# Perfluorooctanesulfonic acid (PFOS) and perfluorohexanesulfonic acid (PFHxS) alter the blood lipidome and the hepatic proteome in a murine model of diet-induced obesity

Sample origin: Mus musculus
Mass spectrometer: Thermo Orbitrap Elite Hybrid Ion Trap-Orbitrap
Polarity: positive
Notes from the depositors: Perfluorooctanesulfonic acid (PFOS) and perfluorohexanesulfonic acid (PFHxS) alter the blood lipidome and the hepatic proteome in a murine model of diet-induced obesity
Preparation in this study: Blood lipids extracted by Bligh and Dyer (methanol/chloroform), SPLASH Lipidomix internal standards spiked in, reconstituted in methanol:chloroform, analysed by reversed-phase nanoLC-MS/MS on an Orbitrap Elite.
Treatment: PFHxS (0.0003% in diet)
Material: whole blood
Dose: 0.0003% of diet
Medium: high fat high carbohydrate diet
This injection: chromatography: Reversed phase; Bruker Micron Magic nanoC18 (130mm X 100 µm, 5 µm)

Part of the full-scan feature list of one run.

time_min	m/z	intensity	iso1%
0.19	838.838	5.3e4	13
0.32	467.102	1.0e5	23
0.39	376.946	4.2e4	-
0.47	365.106	8.4e5	12
0.47	394.213	1.3e5	-
0.47	350.187	1.1e5	-
0.47	390.961	6.1e4	-
0.54	360.176	7.8e4	-
0.54	352.267	6.9e4	-
0.54	545.818	6.8e4	-
0.54	382.220	6.1e4	-
0.75	404.978	6.6e4	-
0.75	367.173	6.0e4	-
0.75	381.280	5.9e4	-
0.75	365.285	4.7e4	-
0.75	353.157	4.7e4	-
0.75	369.188	4.1e4	-
0.75	365.157	3.9e4	-
0.82	351.178	1.2e5	-
0.82	459.280	4.6e4	-
0.82	588.330	4.6e4	-
0.82	441.210	4.3e4	-
0.82	379.264	4.3e4	-
0.95	353.070	7.3e5	-
0.95	455.225	2.3e5	-
1.01	413.073	2.7e6	21
1.01	489.071	9.0e5	-
1.01	565.069	3.8e5	-
1.06	855.206	5.1e7	78
1.06	376.259	2.0e7	18
1.06	684.203	1.8e7	55
1.06	398.241	1.7e7	19
1.06	850.251	1.5e7	74
1.06	689.158	7.5e6	54
1.06	393.286	1.0e6	-
1.06	358.066	6.4e5	-
1.06	567.299	6.3e5	-
1.06	426.215	4.8e5	-
1.06	785.184	4.3e5	-
1.06	545.317	4.1e5	-
1.12	815.214	1.8e7	75
1.12	667.176	3.8e6	53
1.12	782.188	3.7e6	69
1.12	651.145	2.7e6	52
1.12	913.193	2.5e6	75
1.12	799.182	2.1e6	64
1.12	489.056	1.6e6	-
1.12	869.221	1.2e6	79
1.12	892.271	9.7e5	71
1.12	545.114	9.6e5	-
1.12	523.132	8.2e5	-
1.12	753.613	6.5e5	-
1.12	657.367	6.3e5	-
1.12	543.301	4.5e5	-
1.12	611.356	4.0e5	-
1.12	806.569	3.8e5	-
1.12	578.321	3.5e5	-
1.12	499.275	3.2e5	-
1.12	639.087	3.0e5	-
1.12	944.241	3.0e5	-
1.16	536.166	8.7e7	47
1.16	503.108	5.4e7	44
1.16	541.121	4.5e7	42
1.16	519.139	4.1e7	41
1.16	429.089	2.8e7	25
1.16	415.037	1.7e7	21
1.16	890.233	7.3e6	-
1.16	663.453	4.4e6	48
1.16	577.126	4.0e6	43
1.16	685.435	2.3e6	52
1.16	784.167	2.0e6	-
1.16	540.158	1.6e6	-
1.16	569.314	1.6e6	24
1.16	481.262	1.5e6	21
1.16	437.236	1.3e6	20
1.16	507.101	1.1e6	-
1.16	427.089	9.8e5	-
1.16	431.068	8.7e5	-
1.16	1259.325	7.7e5	-
1.16	563.074	7.7e5	46
1.16	617.118	6.2e5	-
1.16	589.312	5.8e5	64
1.16	864.266	5.8e5	79
1.16	633.338	5.7e5	63
1.16	726.224	4.9e5	-
1.16	655.352	4.6e5	79
1.16	600.334	4.2e5	-
1.16	531.118	4.2e5	-
1.16	622.347	4.1e5	-
1.16	677.364	3.8e5	-
1.16	374.097	3.8e5	-
1.16	589.343	3.7e5	-
1.16	448.228	3.7e5	-
1.16	491.052	3.6e5	-
1.16	1166.296	3.4e5	-
1.16	788.617	3.3e5	-
1.16	966.291	3.0e5	-
1.16	1021.235	2.9e5	-
1.16	652.874	2.8e5	-
1.21	355.070	3.2e7	17
1.21	351.091	1.3e7	4
1.21	359.028	3.2e6	22
1.21	741.195	1.9e6	58
1.21	352.090	1.7e6	-
1.21	525.288	1.5e6	22
1.21	691.138	1.4e6	58
1.21	393.210	1.1e6	-
1.21	563.089	9.9e5	44
1.21	400.985	9.8e5	31
1.21	784.586	9.7e5	55
1.21	613.340	9.2e5	-
1.21	475.003	6.7e5	-
1.21	1117.283	5.4e5	-
1.21	611.325	5.2e5	56
1.21	579.106	4.9e5	-
1.21	418.995	4.9e5	-
1.21	373.080	4.8e5	-
1.21	999.520	4.8e5	-
1.21	549.022	4.1e5	-
1.21	1263.323	3.8e5	-
1.21	653.124	3.6e5	-
1.21	607.390	3.2e5	-
1.21	399.005	2.5e5	-
1.21	829.440	2.3e5	-
1.26	929.224	1.5e7	81
1.26	889.232	8.0e6	-
1.26	1037.269	6.5e6	93
1.26	760.585	6.1e6	50
1.26	565.283	3.4e6	27
1.26	609.309	3.0e6	28
1.26	653.335	2.8e6	26
1.26	521.257	2.7e6	23
1.26	477.231	1.7e6	20
1.26	697.361	1.5e6	35
1.26	741.387	1.0e6	33
1.26	594.157	7.2e5	-
1.26	873.200	7.1e5	75
1.26	433.204	6.8e5	-
1.26	808.584	6.8e5	66
1.26	785.413	5.7e5	-
1.26	505.088	5.7e5	-
1.26	490.055	5.6e5	-
1.26	637.145	5.6e5	-
1.26	1137.250	5.1e5	-
1.26	567.330	4.8e5	-
1.26	545.286	4.6e5	-
1.26	595.154	4.5e5	-
1.26	720.590	4.2e5	-
1.26	523.273	4.2e5	-
1.26	967.292	4.0e5	-
1.26	1043.265	3.7e5	-
1.26	523.114	3.5e5	-
1.26	577.106	3.4e5	-
1.26	772.621	2.9e5	-
1.26	567.800	2.8e5	-
1.31	1003.243	6.1e7	-
1.31	837.195	7.7e6	72
1.31	891.230	5.0e6	56
1.31	487.092	4.9e6	28
1.31	782.568	4.1e6	48
1.31	734.569	4.1e6	46
1.31	758.569	3.2e6	45
1.31	987.212	3.1e6	89
1.31	409.175	2.5e6	-
1.31	387.193	1.5e6	-
1.31	1189.305	1.3e6	50
1.31	746.605	1.2e6	44
1.31	895.556	9.3e5	67
1.31	786.601	9.1e5	53
1.31	987.233	8.8e5	-
1.31	1061.229	8.5e5	-
1.31	1157.278	7.1e5	-
1.31	447.099	7.0e5	-
1.31	1010.237	6.9e5	-
1.31	915.172	6.8e5	79
1.31	943.240	4.0e5	-
1.31	631.352	3.7e5	-
1.31	587.327	3.7e5	-
1.31	701.393	3.6e5	-
1.31	1091.277	3.4e5	79
1.31	1167.294	3.3e5	-
1.31	713.107	3.1e5	-
1.31	754.616	3.1e5	-
1.31	711.145	3.0e5	-
1.37	963.251	2.8e7	94
1.37	1111.288	6.2e6	109
1.37	1115.285	2.3e6	52
1.37	912.214	1.7e6	70
1.37	1040.308	1.4e6	-
1.37	725.163	1.2e6	60
1.37	1042.308	1.1e6	61
1.37	630.860	3.9e5	-
1.37	556.307	3.1e5	-
1.37	523.304	2.8e5	-
1.44	783.166	3.3e6	-
1.44	1186.307	3.0e6	106
1.44	785.165	1.5e6	48
1.44	593.157	1.4e6	-
1.44	948.220	1.4e6	80
1.44	1260.326	9.7e5	94
1.44	778.211	5.3e5	-
1.44	744.192	4.3e5	-
1.44	605.137	2.4e5	-
1.49	411.094	1.0e8	34
1.49	389.112	1.9e6	-
1.49	415.087	9.9e5	-
1.59	1114.286	4.3e6	-
1.59	1185.306	2.9e6	-
1.59	1188.305	2.3e6	-
1.59	947.219	1.8e6	-
1.59	521.118	1.3e6	31
1.59	1042.266	8.7e5	-
1.59	1262.324	7.0e5	-
1.59	637.108	6.5e5	53
1.59	1020.256	6.2e5	-
1.59	596.136	4.5e5	-
1.59	857.185	3.6e5	-
1.59	637.093	3.2e5	-
1.59	529.139	2.7e5	-
1.59	945.240	2.4e5	-
1.63	1004.244	5.7e7	93
1.63	1077.261	1.1e7	97
1.63	1151.280	1.0e7	103
1.63	561.111	8.1e6	32
1.63	707.168	7.6e6	53
1.63	1225.299	3.7e6	116
1.63	874.262	2.4e6	-
1.63	911.214	2.1e6	-
1.63	810.601	1.9e6	48
1.63	985.233	1.5e6	89
1.63	1017.258	1.4e6	91
1.63	1041.309	1.4e6	-
1.63	1300.318	1.2e6	84
1.63	928.267	1.0e6	46
1.63	841.192	9.0e5	38
1.63	910.256	7.6e5	-
1.63	991.209	7.5e5	51
1.63	709.148	7.5e5	59
1.63	877.259	6.9e5	54
1.63	1136.249	6.1e5	-
1.63	914.213	5.5e5	-
1.63	686.182	5.4e5	64
1.63	1135.247	5.1e5	-
1.63	1059.250	4.2e5	100
1.63	949.281	4.1e5	-
1.63	712.127	3.3e5	-
1.63	1165.295	3.0e5	-
1.63	834.601	3.0e5	-
1.69	837.234	1.2e6	-
1.69	759.222	7.1e5	55
1.69	839.174	6.0e5	72
1.69	984.276	5.1e5	-
1.74	1062.229	9.3e5	74
1.74	1299.318	8.1e5	-
1.74	927.245	3.7e5	83
1.74	1162.340	3.5e5	-
1.74	1189.347	3.4e5	101
1.74	780.458	3.3e5	-
1.74	699.663	2.6e5	-
1.79	781.187	5.5e6	-
1.79	784.185	1.3e6	37
1.79	757.555	4.9e5	-
1.79	711.127	4.6e5	-
1.79	735.173	3.7e5	83
1.79	1044.307	3.1e5	-
1.79	721.184	3.0e5	-
1.79	1023.299	2.8e5	-
1.85	998.288	4.1e7	94
1.85	832.240	2.7e7	77
1.85	906.259	5.7e6	83
1.85	980.278	5.0e6	89
1.85	702.213	3.2e6	54
1.85	908.238	2.1e6	92
1.85	875.262	1.7e6	72
1.85	1012.303	1.6e6	99
1.85	758.222	1.2e6	-
1.85	647.165	7.1e5	52
1.85	1130.292	6.8e5	107
1.85	1054.296	6.8e5	96
1.85	1083.259	5.9e5	-
1.85	838.233	5.7e5	-
1.85	661.654	5.5e5	81
1.85	948.280	5.0e5	-
1.85	923.290	4.1e5	-
1.85	661.154	3.7e5	-
1.85	938.285	3.7e5	-
1.85	1138.250	3.7e5	-
1.85	698.163	3.4e5	-
1.85	892.271	3.4e5	-
1.85	1158.276	3.0e5	-
1.85	1021.259	2.8e5	-
1.85	1092.277	2.7e5	-
1.90	1146.325	1.1e7	104
1.90	1072.306	9.9e6	98
1.90	924.269	6.6e6	77
1.90	628.195	4.7e6	47
1.90	1220.343	4.4e6	106
1.90	776.232	3.7e6	61
1.90	982.256	3.5e6	91
1.90	573.147	1.9e6	42
1.90	1056.273	1.1e6	103
1.90	1294.362	1.0e6	117
1.90	804.551	9.7e5	48
1.90	546.353	9.7e5	-
1.90	568.191	8.9e5	36
1.90	471.061	6.3e5	-
1.90	608.385	5.4e5	-
1.90	832.582	5.1e5	54
1.90	1160.340	4.4e5	84
1.90	1086.322	3.9e5	85
1.90	736.173	3.9e5	-
1.90	922.290	3.8e5	-
1.90	608.847	3.8e5	-
1.90	652.411	3.7e5	-
1.90	691.173	3.5e5	-
1.90	615.139	3.2e5	-
1.90	848.271	3.1e5	-
1.90	768.588	2.7e5	-
1.90	674.886	2.5e5	-
1.90	1114.329	2.5e5	-
1.90	940.283	2.4e5	-
1.90	1163.340	2.4e5	-
1.96	633.150	1.7e7	44
1.96	853.248	2.1e6	-
1.96	610.184	1.7e6	48
1.96	648.380	1.1e6	35
1.96	780.551	1.0e6	44
1.96	692.406	9.2e5	31
1.96	756.551	8.7e5	-
1.96	402.358	8.2e5	-
1.96	736.432	6.1e5	-
1.96	520.333	5.5e5	-
1.96	439.125	4.3e5	-
1.96	564.821	3.8e5	-
1.96	835.219	3.7e5	-
1.96	855.244	3.6e5	-
1.96	586.834	3.3e5	-
1.96	543.100	3.0e5	-
1.96	545.286	2.9e5	-
1.96	785.146	2.8e5	-
2.00	485.113	3.3e8	45
2.00	559.131	3.7e7	40
2.00	445.120	2.7e7	27
2.00	463.131	1.3e7	25
2.00	425.109	1.2e7	17
2.00	489.106	4.9e6	15
2.00	373.098	4.6e6	-
2.00	554.176	3.6e6	35
2.00	480.158	3.0e6	24
2.00	501.108	1.8e6	28
2.00	524.371	1.6e6	31
2.00	560.327	8.9e5	-
2.00	470.087	7.5e5	-
2.00	507.094	7.2e5	-
2.00	539.210	7.1e5	-
2.00	516.301	6.5e5	-
2.00	642.210	6.4e5	43
2.00	564.359	6.1e5	-
2.00	374.097	6.0e5	-
2.00	358.066	5.8e5	-
2.00	522.179	5.8e5	-
2.00	393.286	5.3e5	-
2.00	476.307	5.1e5	-
2.00	455.120	4.8e5	-
2.00	769.150	4.4e5	-
2.00	652.874	4.2e5	-
2.00	431.068	3.9e5	-
2.00	491.052	3.4e5	-
2.00	597.856	3.2e5	-
2.00	637.093	2.5e5	-
2.06	499.128	1.3e7	25
2.06	760.201	5.7e6	67
2.06	604.354	1.3e6	27
2.06	494.173	8.6e5	-
2.06	537.150	6.7e5	-
2.06	545.079	5.5e5	-
2.06	619.869	3.4e5	-
2.06	625.247	3.2e5	-
2.06	534.254	3.0e5	-
2.06	564.073	2.8e5	-
2.06	477.146	2.7e5	-
2.13	575.143	4.3e5	-
2.17	635.129	6.1e6	36
2.17	765.156	4.7e6	63
2.17	510.108	4.4e6	83
2.17	621.637	2.2e6	94
2.17	547.118	2.1e6	87
2.17	659.145	1.0e6	49
2.17	586.125	9.8e5	28
2.17	595.137	9.5e5	-
2.17	436.089	7.7e5	73
2.17	502.593	4.2e5	-
2.17	501.603	4.0e5	-
2.17	587.327	4.0e5	-
2.17	512.605	3.9e5	-
2.17	797.152	3.7e5	71
2.17	649.115	3.5e5	49
2.17	502.093	3.2e5	-
2.17	549.615	2.9e5	-
2.17	428.083	2.7e5	-
